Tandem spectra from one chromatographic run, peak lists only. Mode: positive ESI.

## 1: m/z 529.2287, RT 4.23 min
Very strong, above 70% of base peak	529.2292
Strong, 30-70%	431.2618
Medium, 10-30%	373.2200 391.2305
Weak, below 10%	83.0493 227.1258 315.1777 333.1880 355.2094 389.2151 413.2518 447.2570 453.1760 471.1865 511.2194

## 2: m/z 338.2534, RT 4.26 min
Very strong, above 70% of base peak	274.2010 306.2270
Strong, 30-70%	102.0914
Medium, 10-30%	84.0809
Weak, below 10%	87.0442 97.0648 115.0755 160.1333 218.1749 320.1145 320.1508

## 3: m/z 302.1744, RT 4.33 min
Very strong, above 70% of base peak	302.1745
Strong, 30-70%	102.0914
Medium, 10-30%	84.0809 107.0492
Weak, below 10%	83.0491 86.0963 87.0441 96.0808 109.0648 111.0863 123.0806 133.0646 143.1180 146.0597 171.1132 178.1225 196.1333 208.1333 213.0915 214.0803 221.1181 239.1076 239.1277 249.1125 267.1218 284.1359 284.1665 285.1319

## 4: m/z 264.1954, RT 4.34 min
Very strong, above 70% of base peak	264.1955
Strong, 30-70%	91.0542
Medium, 10-30%	172.1331 218.9207

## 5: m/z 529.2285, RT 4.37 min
Very strong, above 70% of base peak	529.2291
Strong, 30-70%	431.2616
Medium, 10-30%	373.2197 391.2303
Weak, below 10%	83.0493 115.0746 117.0904 147.0468 275.1453 297.1658 315.1776 333.1877 355.2096 389.2151 413.2516 447.2557 453.1763 471.1867 511.2176

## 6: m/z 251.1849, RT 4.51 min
Very strong, above 70% of base peak	117.0909
Medium, 10-30%	135.1015 251.1851
Weak, below 10%	99.0804 115.0754 175.1328

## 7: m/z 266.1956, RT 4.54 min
Very strong, above 70% of base peak	115.0754
Medium, 10-30%	75.0442 97.0648 117.0909 249.1694
Weak, below 10%	87.0804 131.0703 132.0737 133.0859 145.0859 173.1172 191.1280 231.1589

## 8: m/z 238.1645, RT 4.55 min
Very strong, above 70% of base peak	145.0859
Strong, 30-70%	117.0910
Medium, 10-30%	87.0440 221.1384
Weak, below 10%	77.0598 105.0546 161.1172 163.0968

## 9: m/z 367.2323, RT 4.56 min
Very strong, above 70% of base peak	83.0492
Strong, 30-70%	127.0753
Medium, 10-30%	81.0700 87.0441 101.0597 129.0909 141.0909 159.1016 367.2322
Weak, below 10%	75.0442 79.0544 85.0284 85.0648 97.0647 99.0440 109.0648 111.0804 113.0597 115.0753 125.0599 133.0859 143.0702 145.0858 157.0861 201.1117 217.1432 235.1542 309.1894

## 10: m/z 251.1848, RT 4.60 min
Very strong, above 70% of base peak	117.0910
Medium, 10-30%	175.1328 251.1851
Weak, below 10%	99.0804 101.0961 115.0754 157.1223 233.1746

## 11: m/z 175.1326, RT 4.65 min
Very strong, above 70% of base peak	97.0648 115.0753
Strong, 30-70%	117.0909
Medium, 10-30%	75.0442 79.0543 81.0700 99.0802 157.0320
Weak, below 10%	87.0805 101.0961 119.0854 141.1635 147.0805 154.0756 175.1336

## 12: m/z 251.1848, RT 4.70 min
Very strong, above 70% of base peak	117.0909
Medium, 10-30%	175.1328 251.1850
Weak, below 10%	99.0804 115.0753 233.1745

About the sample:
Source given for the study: environmental samples
MS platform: Q Exactive
Preparation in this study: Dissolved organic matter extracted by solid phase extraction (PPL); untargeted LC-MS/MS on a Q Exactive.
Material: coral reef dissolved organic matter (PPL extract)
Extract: solid phase extraction PPL
Setting: coral reef incubation experiment
Data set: Coral reef DOM - REACTOME Hawaii 2017
